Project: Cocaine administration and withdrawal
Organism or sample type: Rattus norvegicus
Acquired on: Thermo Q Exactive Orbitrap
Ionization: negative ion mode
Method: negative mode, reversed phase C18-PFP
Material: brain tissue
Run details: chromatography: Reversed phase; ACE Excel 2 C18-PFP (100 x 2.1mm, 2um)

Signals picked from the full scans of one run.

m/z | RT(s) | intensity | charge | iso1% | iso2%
697.6 | 242 | 1.1e4 | - | - | -
282.2 | 242 | 6.7e3 | - | - | -
930.5 | 242 | 2.8e4 | - | - | -
781.2 | 242 | 6.4e3 | - | - | -
791.8 | 243 | 8.3e3 | - | - | -
442.3 | 243 | 1.6e4 | 1 | 32 | -
635.5 | 243 | 6.7e3 | 1 | 54 | -
332.2 | 244 | 3.0e4 | 1 | 18 | 20
794.5 | 244 | 1.9e4 | - | - | -
940.3 | 244 | 1.0e4 | 1 | 56 | -
845.3 | 244 | 1.8e4 | - | - | -
317.2 | 244 | 8.1e3 | - | - | -
191.0 | 244 | 6.5e3 | - | - | -
733.8 | 245 | 1.7e4 | - | - | -
253.0 | 245 | 9.4e3 | 1 | 27 | -
204.1 | 245 | 8.8e3 | - | - | -
167.0 | 245 | 8.5e3 | 1 | 14 | -
827.6 | 245 | 7.3e3 | - | - | -
784.6 | 245 | 6.7e3 | 1 | 47 | -
576.0 | 245 | 5.6e3 | - | - | -
155.2 | 245 | 1.3e4 | - | - | -
410.3 | 245 | 8.7e3 | - | - | -
271.2 | 246 | 1.7e4 | 1 | 13 | -
614.6 | 246 | 1.1e4 | 1 | 31 | -
571.3 | 246 | 8.0e3 | - | - | -
200.1 | 246 | 6.2e3 | - | - | -
313.2 | 246 | 5.7e3 | - | - | -
531.3 | 247 | 3.3e4 | 1 | 34 | 13
321.2 | 247 | 1.1e4 | 1 | 23 | -
984.6 | 247 | 1.0e4 | 1 | 76 | -
401.3 | 247 | 7.9e3 | 1 | 28 | -
889.4 | 247 | 6.2e3 | 1 | 33 | -
829.3 | 247 | 1.3e4 | - | - | -
637.1 | 247 | 7.6e3 | - | - | -
923.4 | 247 | 7.6e3 | - | - | -
592.9 | 247 | 6.9e3 | - | - | -
274.1 | 248 | 2.3e4 | 1 | 23 | 7
141.1 | 248 | 1.8e4 | - | - | -
143.1 | 248 | 1.6e4 | - | - | -
442.3 | 248 | 9.6e3 | - | - | -
793.0 | 248 | 9.3e3 | - | - | -
771.2 | 248 | 6.3e3 | - | - | -
594.3 | 248 | 3.2e4 | 1 | 33 | 16
296.6 | 248 | 2.9e4 | - | - | -
700.7 | 248 | 1.7e4 | - | - | -
906.5 | 248 | 9.9e3 | - | - | -
305.2 | 248 | 8.9e3 | 1 | 26 | -
926.2 | 248 | 7.9e3 | - | - | -
907.1 | 248 | 7.6e3 | - | - | -
443.3 | 248 | 7.2e3 | - | - | -
544.4 | 248 | 7.0e3 | - | - | -
616.3 | 249 | 1.0e4 | 1 | 38 | -
768.4 | 249 | 1.2e4 | - | - | -
197.1 | 249 | 9.1e3 | - | - | -
681.4 | 249 | 7.0e3 | - | - | -
410.3 | 250 | 3.2e4 | 1 | 21 | -
127.0 | 250 | 9.0e3 | - | - | -
466.2 | 250 | 1.6e4 | 1 | 38 | -
253.1 | 250 | 6.9e3 | - | - | -
528.4 | 250 | 6.5e3 | 1 | 43 | -
250.7 | 251 | 1.8e4 | - | - | -
589.3 | 251 | 1.3e4 | 1 | 36 | 23
502.2 | 251 | 1.3e4 | 1 | 34 | 21
791.3 | 251 | 1.7e4 | - | - | -
314.3 | 251 | 8.8e3 | - | - | -
493.3 | 252 | 6.2e3 | 1 | 41 | -
471.4 | 253 | 3.2e4 | 1 | 29 | 13
385.2 | 253 | 1.6e4 | 1 | 42 | 19
257.2 | 253 | 9.7e3 | 1 | 22 | -
468.4 | 253 | 7.6e3 | - | - | -
872.0 | 254 | 1.7e4 | 1 | 29 | -
297.2 | 254 | 6.2e3 | - | - | -
681.9 | 254 | 5.7e3 | - | - | -
436.4 | 255 | 7.1e3 | - | - | -
206.8 | 255 | 5.7e3 | - | - | -
224.2 | 255 | 7.1e3 | - | - | -
921.8 | 255 | 7.0e3 | - | - | -
602.8 | 256 | 2.8e4 | - | - | -
413.3 | 256 | 8.0e3 | - | - | -
603.3 | 256 | 6.5e3 | - | - | -
357.3 | 257 | 1.8e4 | 1 | 30 | -
281.2 | 257 | 1.4e4 | - | - | -
431.2 | 257 | 9.4e3 | - | - | -
253.2 | 257 | 6.2e3 | - | - | -
986.8 | 257 | 6.1e3 | - | - | -
274.3 | 259 | 6.0e3 | - | - | -
471.3 | 259 | 1.1e4 | - | - | -
347.3 | 259 | 1.0e4 | 1 | 38 | -
502.2 | 259 | 7.2e3 | 1 | 42 | -
356.7 | 259 | 7.1e3 | - | - | -
487.3 | 260 | 1.4e4 | 1 | 35 | -
299.1 | 260 | 7.5e3 | - | - | -
404.4 | 260 | 5.8e3 | - | - | -
314.1 | 260 | 1.1e4 | - | - | -
423.3 | 261 | 2.3e4 | 1 | 23 | 15
410.3 | 261 | 1.4e4 | 1 | 39 | -
414.3 | 261 | 1.3e4 | - | - | -
397.3 | 261 | 9.6e3 | 1 | 27 | 28
467.3 | 261 | 6.9e3 | - | - | -
745.0 | 262 | 1.3e4 | 1 | 42 | -
329.2 | 262 | 6.6e3 | - | - | -
226.2 | 262 | 1.4e4 | - | - | -
351.3 | 263 | 1.1e4 | 1 | 21 | -
252.1 | 263 | 1.0e4 | - | - | -
227.2 | 263 | 9.1e3 | - | - | -
242.2 | 263 | 8.8e3 | - | - | -
342.1 | 263 | 5.7e3 | - | - | -
229.0 | 263 | 1.9e4 | 1 | 17 | -
307.2 | 264 | 3.2e4 | 1 | 20 | -
391.0 | 264 | 1.5e4 | 1 | 27 | -
413.2 | 264 | 1.2e4 | - | - | -
206.1 | 264 | 8.7e3 | - | - | -
390.2 | 264 | 6.9e3 | - | - | -
436.2 | 264 | 6.7e3 | - | - | -
497.0 | 264 | 6.6e3 | - | - | -
331.2 | 265 | 1.7e4 | - | - | -
332.2 | 265 | 7.2e3 | - | - | -
312.9 | 265 | 6.7e3 | - | - | -
297.2 | 265 | 1.4e4 | 1 | 25 | -
346.0 | 265 | 1.0e4 | 1 | 36 | 28
330.3 | 266 | 6.3e3 | - | - | -
875.5 | 266 | 1.1e4 | - | - | -
955.4 | 266 | 9.1e3 | - | - | -
350.2 | 266 | 6.3e3 | - | - | -
970.7 | 267 | 1.4e4 | - | - | -
808.8 | 267 | 9.2e3 | - | - | -
973.2 | 267 | 7.1e3 | 1 | 42 | -
493.3 | 268 | 2.1e4 | 1 | 41 | -
235.2 | 268 | 1.6e4 | - | - | -
304.2 | 268 | 1.5e4 | 1 | 24 | -
466.2 | 268 | 1.2e4 | - | - | -
187.1 | 268 | 9.8e3 | - | - | -
154.1 | 268 | 7.0e3 | - | - | -
599.0 | 268 | 6.8e3 | - | - | -
188.1 | 268 | 6.2e3 | - | - | -
515.2 | 268 | 6.2e3 | - | - | -
871.9 | 268 | 5.9e3 | - | - | -
467.4 | 268 | 5.9e3 | - | - | -
558.9 | 268 | 5.8e3 | 1 | 43 | -
239.1 | 268 | 9.7e3 | - | - | -
354.2 | 269 | 7.0e3 | - | - | -
447.4 | 270 | 6.8e3 | 1 | 46 | -
493.3 | 271 | 3.9e4 | 1 | 32 | 11
515.3 | 271 | 2.0e4 | 1 | 34 | 19
528.4 | 271 | 1.7e4 | 1 | 48 | -
598.8 | 271 | 1.0e4 | 1 | 54 | -
621.1 | 271 | 7.6e3 | 1 | 43 | -
449.4 | 271 | 6.0e3 | - | - | -
235.2 | 271 | 2.2e4 | - | - | -
263.9 | 271 | 8.1e3 | - | - | -
550.4 | 271 | 7.1e3 | 1 | 58 | -
971.6 | 271 | 6.1e3 | - | - | -
285.2 | 271 | 5.8e3 | - | - | -
424.3 | 272 | 2.8e4 | - | - | -
392.3 | 272 | 1.5e4 | 1 | 36 | 16
166.1 | 272 | 1.2e4 | - | - | -
438.4 | 272 | 6.0e3 | - | - | -
355.2 | 272 | 1.8e4 | - | - | -
461.2 | 272 | 7.7e3 | - | - | -
444.3 | 273 | 3.3e4 | 1 | 31 | 22
367.2 | 273 | 1.0e4 | 1 | 37 | -
166.3 | 273 | 7.6e3 | - | - | -
268.0 | 273 | 7.2e3 | - | - | -
466.3 | 273 | 6.6e3 | 1 | 45 | -
341.2 | 273 | 1.5e4 | - | - | -
356.7 | 273 | 9.2e3 | - | - | -
607.4 | 273 | 7.2e3 | 1 | 43 | -
244.2 | 273 | 6.2e3 | - | - | -
951.8 | 274 | 2.3e4 | - | - | -
761.3 | 274 | 1.7e4 | 1 | 25 | -
436.3 | 274 | 9.7e3 | - | - | -
425.3 | 274 | 8.4e3 | - | - | -
736.4 | 274 | 6.0e3 | - | - | -
211.1 | 275 | 2.0e4 | - | - | -
505.3 | 275 | 9.2e3 | - | - | -
401.0 | 275 | 6.2e3 | - | - | -
403.3 | 275 | 1.2e4 | - | - | -
246.2 | 275 | 1.1e4 | - | - | -
283.3 | 275 | 1.0e4 | - | - | -
215.1 | 275 | 9.2e3 | - | - | -
307.2 | 276 | 7.5e3 | - | - | -
272.8 | 276 | 6.7e3 | - | - | -
476.3 | 277 | 7.4e3 | - | - | -
262.1 | 277 | 1.4e4 | 1 | 30 | -
452.3 | 277 | 6.2e3 | - | - | -
278.2 | 277 | 1.1e4 | 1 | 23 | -
474.3 | 277 | 6.6e3 | - | - | -
239.2 | 278 | 3.8e4 | 1 | 18 | -
265.0 | 278 | 6.7e3 | - | - | -
643.5 | 278 | 6.6e3 | - | - | -
418.3 | 278 | 6.0e3 | - | - | -
621.5 | 278 | 3.1e4 | 1 | 35 | 13
310.3 | 278 | 7.1e3 | - | - | -
398.6 | 279 | 1.6e4 | - | - | -
504.9 | 279 | 6.4e3 | - | - | -
587.0 | 279 | 2.7e4 | 1 | 52 | 26
609.3 | 279 | 1.8e4 | - | - | -
399.0 | 279 | 1.1e4 | 1 | 37 | -
631.1 | 279 | 7.6e3 | - | - | -
236.2 | 279 | 7.0e3 | - | - | -
